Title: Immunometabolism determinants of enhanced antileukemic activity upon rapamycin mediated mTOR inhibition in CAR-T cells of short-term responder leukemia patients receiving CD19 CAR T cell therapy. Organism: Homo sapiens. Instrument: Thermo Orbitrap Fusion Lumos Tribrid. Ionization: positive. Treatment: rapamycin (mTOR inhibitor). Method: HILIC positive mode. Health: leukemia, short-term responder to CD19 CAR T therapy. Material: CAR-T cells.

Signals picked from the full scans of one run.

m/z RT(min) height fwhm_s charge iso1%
103.1310 7.81 4.1e5 18 - -
426.3579 7.81 1.4e5 9 - -
119.1259 7.82 5.1e5 4 - -
94.1355 7.83 2.3e5 3 - -
122.0964 7.84 4.4e5 2 - -
120.0807 7.84 3.2e5 21 - -
789.6818 7.85 2.7e5 7 1 49
400.3422 7.90 4.6e5 5 1 27
558.3189 7.91 1.3e5 4 - -
722.5096 7.92 3.2e5 89 - -
94.1356 7.93 4.7e5 5 - -
556.3029 7.94 1.7e5 4 1 39
554.2874 7.94 1.6e5 5 - -
125.1073 7.95 7.7e5 5 - -
122.0964 7.95 4.2e5 8 - -
733.6212 7.95 3.6e5 5 1 52
841.7139 7.95 1.4e5 7 1 65
530.2876 7.96 5.3e5 4 1 32
835.6663 7.96 1.8e5 5 1 61
811.6681 7.97 1.1e6 4 1 52
426.3196 7.97 2.1e5 4 2 68
90.4091 7.97 2.0e5 4 - -
827.6986 7.97 1.5e5 4 1 53
487.0142 7.97 1.4e5 58 - -
719.6050 7.97 1.3e5 4 1 55
801.6824 7.97 3.3e5 5 1 45
871.7363 7.97 2.8e5 4 1 51
785.6526 7.98 7.9e5 4 1 50
799.6682 7.98 4.7e5 5 1 59
92.0368 7.98 3.3e5 2 - -
196.1808 7.98 1.4e5 32 - -
78.3987 7.98 1.4e5 3 - -
520.5089 7.99 2.0e5 5 1 39
759.6369 8.00 7.0e5 4 1 47
264.1014 8.00 1.6e5 11 - -
677.5591 8.01 4.6e5 3 1 35
862.6245 8.01 2.0e5 5 1 61
757.6209 8.01 1.4e5 4 - -
464.3499 8.01 1.3e5 3 - -
729.5900 8.03 3.5e5 4 1 46
125.1073 8.04 8.4e5 6 - -
95.0603 8.04 4.0e5 5 - -
146.1652 8.04 2.4e5 46 - -
504.0410 8.04 1.8e5 48 - -
134.1175 8.04 1.2e5 25 - -
717.5901 8.05 9.5e5 4 1 48
725.5563 8.05 7.4e5 5 1 47
124.0869 8.05 5.7e5 26 - -
286.0729 8.05 3.2e5 10 - -
371.7660 8.05 1.8e5 5 - -
371.3269 8.05 1.7e5 8 - -
525.3741 8.05 1.4e5 7 - -
175.8928 8.05 1.2e5 3 - -
78.1747 8.06 1.6e6 3 - -
81.0447 8.06 8.0e5 11 - -
78.1762 8.06 7.3e5 4 - -
78.2862 8.06 6.8e5 3 - -
98.9842 8.06 3.3e5 5 - -
78.2877 8.06 2.9e5 3 - -
436.3551 8.06 2.2e5 3 - -
124.9998 8.06 2.1e5 4 - -
120.9818 8.06 1.4e5 25 - -
722.5469 8.06 1.4e5 3 - -
94.1356 8.07 1.5e6 10 1 4
130.1590 8.07 1.1e6 16 - -
119.1260 8.07 5.2e5 15 - -
122.0964 8.07 4.4e5 14 - -
508.3759 8.07 3.6e5 4 1 24
343.2955 8.07 2.1e5 16 - -
178.1227 8.07 1.9e5 19 - -
123.0804 8.07 1.7e5 3 - -
723.5483 8.07 1.3e5 2 - -
371.2644 8.08 3.9e5 5 - -
434.3397 8.08 2.6e5 3 - -
87.0998 8.08 1.3e5 18 - -
81.0447 8.10 7.4e5 25 - -
125.1073 8.12 7.3e5 18 - -
480.3446 8.13 1.7e5 7 - -
101.1073 8.14 3.7e5 7 - -
115.1230 8.15 3.1e5 30 - -
180.0387 8.15 2.1e5 55 - -
201.9757 8.15 1.3e5 23 - -
86.0964 8.18 1.4e6 23 - -
95.0604 8.18 3.6e5 4 - -
139.1230 8.18 3.5e5 12 - -
494.3602 8.18 2.9e5 5 1 22
235.2382 8.18 2.0e5 13 - -
544.3397 8.18 1.3e5 5 1 39
115.1229 8.19 2.8e5 2 - -
119.1259 8.20 5.7e5 11 - -
119.1261 8.25 6.3e5 5 - -
115.1230 8.25 2.6e5 12 - -
243.1123 8.25 1.9e5 9 - -
550.3862 8.25 1.3e5 4 - -
122.0964 8.26 3.2e5 27 - -
95.0604 8.26 3.2e5 4 - -
101.1073 8.27 3.7e5 8 - -
546.3534 8.27 2.8e5 4 1 31
544.3390 8.27 1.9e5 4 1 35
582.4241 8.27 1.3e5 4 - -
